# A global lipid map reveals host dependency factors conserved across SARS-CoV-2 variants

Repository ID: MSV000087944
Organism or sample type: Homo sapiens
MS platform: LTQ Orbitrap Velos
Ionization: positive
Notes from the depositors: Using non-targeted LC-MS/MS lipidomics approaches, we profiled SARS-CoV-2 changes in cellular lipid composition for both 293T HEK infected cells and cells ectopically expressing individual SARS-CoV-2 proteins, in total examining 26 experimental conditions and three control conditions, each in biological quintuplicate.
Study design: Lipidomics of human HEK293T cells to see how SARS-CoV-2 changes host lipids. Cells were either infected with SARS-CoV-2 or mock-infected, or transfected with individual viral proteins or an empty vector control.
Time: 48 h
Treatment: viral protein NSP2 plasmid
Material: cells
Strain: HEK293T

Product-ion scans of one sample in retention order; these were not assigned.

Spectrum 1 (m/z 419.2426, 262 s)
large: 337.1255, 361.2282, 401.3260, 265.2568, 179.2233, 402.1970, 293.2239, 336.0504, 127.1707, 351.1998, 149.0802, 183.1088, 232.1553, 71.0167

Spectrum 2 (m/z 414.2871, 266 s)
large: 397.2854, 356.2834, 396.4258
small: 379.2149, 353.8767, 256.1889, 330.8927, 337.1590, 221.1465, 269.3227, 358.2257, 357.2800, 114.1429, 329.3373

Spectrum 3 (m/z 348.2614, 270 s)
large: 265.2202, 264.2439, 266.2699
small: 263.1148, 299.7826, 331.3679, 267.2595, 313.2175, 229.2626, 330.1726, 225.0269, 192.0773, 288.2617, 306.2845

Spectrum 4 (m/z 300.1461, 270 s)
large: 300.1465
small: 239.2204, 239.2487, 254.1996, 268.2654, 223.1122, 238.2174, 177.1957, 209.2575, 264.1670, 121.1193, 93.9679, 172.1509, 113.0339

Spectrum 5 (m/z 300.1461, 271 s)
large: 282.2625, 254.2133, 283.2789, 281.2033, 202.1337
small: 212.0682, 244.2544, 160.0117, 300.1506, 253.2503, 109.0903, 90.0845, 224.2008, 167.1117

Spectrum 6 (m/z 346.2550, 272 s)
large: 264.1871, 200.2261, 118.0387, 328.3460
small: 214.2163, 329.2809, 256.2414, 91.0647, 140.1447, 160.0722, 215.9471, 286.0306, 84.9716

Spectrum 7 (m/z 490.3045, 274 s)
large: 472.9935, 481.4800, 409.0115, 422.9316, 418.2937, 391.2247, 403.4619, 459.2122, 460.3498
small: 389.3106, 432.3713, 457.1739, 301.1605, 405.0661

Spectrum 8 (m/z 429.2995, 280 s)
large: 371.2030, 308.3195, 341.0757, 411.3979, 412.3599, 345.3120, 309.2831, 324.3068, 369.0151, 330.1659, 393.2531, 347.0380, 353.2865, 271.1514

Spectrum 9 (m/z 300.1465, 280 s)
large: 300.1463
small: 133.0653, 239.2483, 151.0758, 254.1983, 290.0669, 239.2183, 247.9167, 192.0244, 267.8917, 105.0712, 118.0416, 267.8642

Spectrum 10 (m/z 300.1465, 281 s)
large: 239.2987, 282.2717, 238.2720, 283.2612, 268.3139, 281.2989
small: 90.0935, 255.0645, 265.1717, 207.7537, 249.2543, 159.1691, 263.7682, 148.0605

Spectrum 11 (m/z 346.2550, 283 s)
large: 264.2811, 200.1389, 328.2933, 119.1318, 284.3430, 327.3853, 286.2539, 243.2095, 329.3997
small: 226.2140, 137.0431, 298.3325, 161.1129, 201.0941

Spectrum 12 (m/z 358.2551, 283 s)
large: 340.2828, 191.0319, 276.2549, 200.1616, 266.2453, 248.2921, 214.1687, 341.1980, 284.2260, 323.3134, 247.1838, 299.2690, 158.1078, 154.9966

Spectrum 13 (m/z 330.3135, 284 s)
large: 272.2553, 313.2255, 312.3851, 269.3302
small: 321.7187, 238.2754, 274.0681, 106.9534, 175.0663, 186.1021, 249.1921, 117.0476, 254.0028, 76.0399

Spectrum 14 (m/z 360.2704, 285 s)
large: 200.1344, 214.1299, 278.1906, 342.4020, 132.1264
small: 343.2308, 118.1177, 311.2694, 277.2340, 145.0744, 316.3251, 215.1357, 201.2057, 257.2941

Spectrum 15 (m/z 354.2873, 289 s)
large: 103.0832, 175.1299
small: 337.2736, 319.2707, 181.1468, 250.2949, 297.1059, 285.3519, 101.1134

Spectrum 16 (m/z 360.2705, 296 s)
large: 278.2039, 200.2178, 311.2837, 118.1465, 319.0790
small: 343.2060, 269.3093, 251.2929, 300.0088, 277.1484, 208.1168, 255.1849, 87.0896, 329.3472

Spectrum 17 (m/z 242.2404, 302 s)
large: 241.2372, 242.2401, 242.1223
small: 241.2009, 242.0881, 241.2848, 242.2877, 242.1772

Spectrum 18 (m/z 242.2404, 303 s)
large: 225.2332, 224.2395, 214.1711, 183.2313
small: 128.1520, 81.0795

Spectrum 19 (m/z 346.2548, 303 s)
large: 178.1273, 328.3788, 310.7733, 264.2932, 329.1963, 254.3159, 200.1340, 226.0130, 234.0932, 259.1781, 179.1673, 278.1842
small: 318.3255, 232.2422

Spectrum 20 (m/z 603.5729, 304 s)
large: 585.3765, 542.9959, 265.2668, 521.1242, 343.8258, 545.1073, 524.9669, 303.2036, 302.3592, 541.7440, 301.3401, 498.2262, 341.3671, 493.4383

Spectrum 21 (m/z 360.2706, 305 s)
large: 311.2030, 200.1584, 278.1950
small: 342.3095, 319.2422, 250.1437, 214.2389, 320.2039, 201.2255, 118.0434, 112.1045, 343.1206, 119.1000, 213.0186

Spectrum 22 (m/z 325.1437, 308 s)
large: 142.8855, 263.2022, 307.2019, 306.3362, 251.1339, 264.3294, 282.2433, 135.0845, 289.3143, 269.2032, 195.1895, 199.2199, 210.1894, 267.2972

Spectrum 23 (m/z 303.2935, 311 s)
large: 242.2402, 241.2502, 240.2441

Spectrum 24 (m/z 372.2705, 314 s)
large: 355.2896, 200.2239, 316.2559, 111.0319, 128.9394, 290.3117, 67.0615, 337.1261, 147.1521, 328.2263, 312.3541, 229.2448, 314.1641, 349.2046

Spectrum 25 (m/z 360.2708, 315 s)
large: 278.2298, 334.9651, 315.3806, 314.1838, 297.2331, 343.3406, 261.2605, 311.7598, 286.1783, 118.0751, 316.2583, 317.0588, 117.1214, 351.4042

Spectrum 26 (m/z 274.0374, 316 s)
large: 167.9946, 107.0498
small: 274.0357

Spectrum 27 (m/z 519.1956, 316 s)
large: 519.1952, 365.1156, 437.1165
small: 283.0375, 438.1192, 366.1183, 354.1244, 163.0143, 346.2075, 250.2594, 409.2550, 513.3119, 477.3342, 327.3294

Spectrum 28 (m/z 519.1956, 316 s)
large: 365.1672, 436.9591, 501.4962, 366.0971, 280.3189, 461.3265, 459.3020, 419.1453, 283.1154, 510.3168, 256.2306, 255.1237, 437.9778, 322.9955

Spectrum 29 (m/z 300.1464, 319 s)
large: 300.1462
small: 282.2440, 134.1542, 269.0646

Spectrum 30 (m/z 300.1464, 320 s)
large: 282.2826, 283.3027, 281.0456, 226.1440, 255.7560, 90.1241
small: 285.0627, 220.2577, 216.1146, 264.0118, 211.2008, 155.0959, 129.0948, 217.2435
